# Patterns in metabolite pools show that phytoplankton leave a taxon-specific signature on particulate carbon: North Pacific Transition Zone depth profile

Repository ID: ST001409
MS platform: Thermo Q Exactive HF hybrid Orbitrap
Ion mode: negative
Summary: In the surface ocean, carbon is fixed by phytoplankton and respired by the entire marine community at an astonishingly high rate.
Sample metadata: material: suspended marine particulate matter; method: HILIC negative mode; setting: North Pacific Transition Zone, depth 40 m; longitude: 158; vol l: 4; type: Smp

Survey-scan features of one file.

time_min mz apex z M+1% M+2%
18.67 92.024 4.9e5 - - -
18.70 118.941 6.6e5 - - -
18.73 60.983 1.1e6 - - -
18.86 60.870 5.2e5 - - -
18.95 107.035 1.3e6 - - -
18.95 132.056 8.6e5 - - -
18.95 145.051 6.2e5 - - -
19.01 118.941 7.3e5 - - -
19.03 98.966 6.4e6 - - -
19.03 106.040 3.4e6 - - -
19.11 114.935 8.8e5 - - -
19.12 60.982 1.1e6 - - -
19.22 61.017 7.9e5 - - -
19.25 106.040 2.4e6 - - -
19.25 60.983 8.8e5 - - -
19.31 125.899 6.8e5 - - -
19.37 60.983 1.1e6 - - -
19.41 238.892 9.1e5 - - -
19.47 80.964 1.2e6 - - -
19.55 106.040 4.2e6 - - -
19.55 109.040 1.6e6 - - -
19.55 107.035 1.6e6 - - -
19.55 83.024 1.1e6 - - -
19.55 132.056 8.6e5 - - -
19.55 91.029 7.8e5 - - -
19.55 145.051 7.2e5 - - -
19.55 65.013 6.5e5 - - -
19.55 136.051 5.0e5 - - -
19.55 122.035 5.0e5 - - -
19.58 60.983 1.1e6 - - -
19.58 61.002 6.2e5 - - -
19.61 60.870 6.3e5 - - -
19.69 123.901 1.5e6 - - -
19.77 60.983 1.0e6 - - -
19.83 60.967 9.5e5 - - -
19.84 61.017 7.8e5 - - -
19.89 60.983 9.7e5 - - -
19.92 106.040 3.7e6 1 4 -
19.92 109.040 1.4e6 - - -
19.92 136.051 5.0e5 - - -
20.08 98.966 5.3e6 - - -
20.08 60.983 1.0e6 - - -
20.09 61.115 8.2e5 - - -
20.09 60.870 7.8e5 - - -
20.13 106.040 3.0e6 - - -
20.13 91.029 5.2e5 - - -
20.20 145.051 6.6e5 - - -
20.20 148.051 5.4e5 - - -
20.22 60.967 1.2e6 - - -
20.22 109.040 1.2e6 - - -
20.22 61.017 1.1e6 - - -
20.25 125.899 5.6e5 - - -
20.27 61.001 1.2e6 - - -
20.31 60.870 6.6e5 - - -
20.31 61.002 5.7e5 - - -
20.39 60.870 5.5e5 - - -
20.52 96.959 4.9e6 - - -
20.53 106.040 5.2e6 - - -
20.53 107.035 1.9e6 - - -
20.53 83.024 1.5e6 - - -
20.53 132.056 1.2e6 - - -
20.53 91.029 8.9e5 - - -
20.53 145.051 8.2e5 - - -
20.53 136.051 6.7e5 - - -
20.53 82.029 6.7e5 - - -
20.53 92.024 6.1e5 - - -
20.53 148.051 5.7e5 - - -
20.53 122.035 5.2e5 - - -
20.61 60.967 1.2e6 - - -
20.63 123.901 1.2e6 - - -
20.64 61.017 1.0e6 - - -
20.64 61.115 8.9e5 - - -
20.67 62.996 7.2e6 - - -
20.67 60.870 8.7e5 - - -
20.72 166.054 1.1e6 - - -
20.74 60.983 1.1e6 - - -
20.82 60.870 6.6e5 - - -
20.86 60.967 1.0e6 - - -
20.89 96.959 4.2e6 - - -
20.91 60.983 1.1e6 - - -
20.96 96.959 4.3e6 - - -
20.96 60.870 8.1e5 - - -
20.99 61.001 1.0e6 - - -
21.04 90.970 1.4e6 - - -
21.10 61.017 7.2e5 - - -
21.12 96.959 4.3e6 - - -
21.13 60.870 7.6e5 - - -
21.21 60.983 1.2e6 - - -
21.28 96.959 4.8e6 - - -
21.42 61.995 1.0e7 - - -
21.45 60.967 1.2e6 - - -
21.48 109.040 1.5e6 - - -
21.48 60.982 8.0e5 - - -
21.52 96.959 3.7e6 - - -
21.61 60.983 1.0e6 - - -
21.66 100.985 9.4e5 - - -
21.67 60.983 1.2e6 - - -
21.71 82.029 7.3e5 - - -
21.75 61.017 8.2e5 - - -
21.75 60.870 7.4e5 - - -
21.79 136.051 7.4e5 - - -
21.80 61.001 1.1e6 - - -
21.83 122.967 1.1e6 - - -
21.91 125.899 5.3e5 - - -
21.94 96.987 1.8e6 - - -
21.95 60.992 6.8e8 - - -
21.95 162.959 5.2e7 - - -
21.95 228.932 4.3e7 - - -
21.95 84.990 2.6e6 - - -
21.95 124.001 6.0e5 - - -
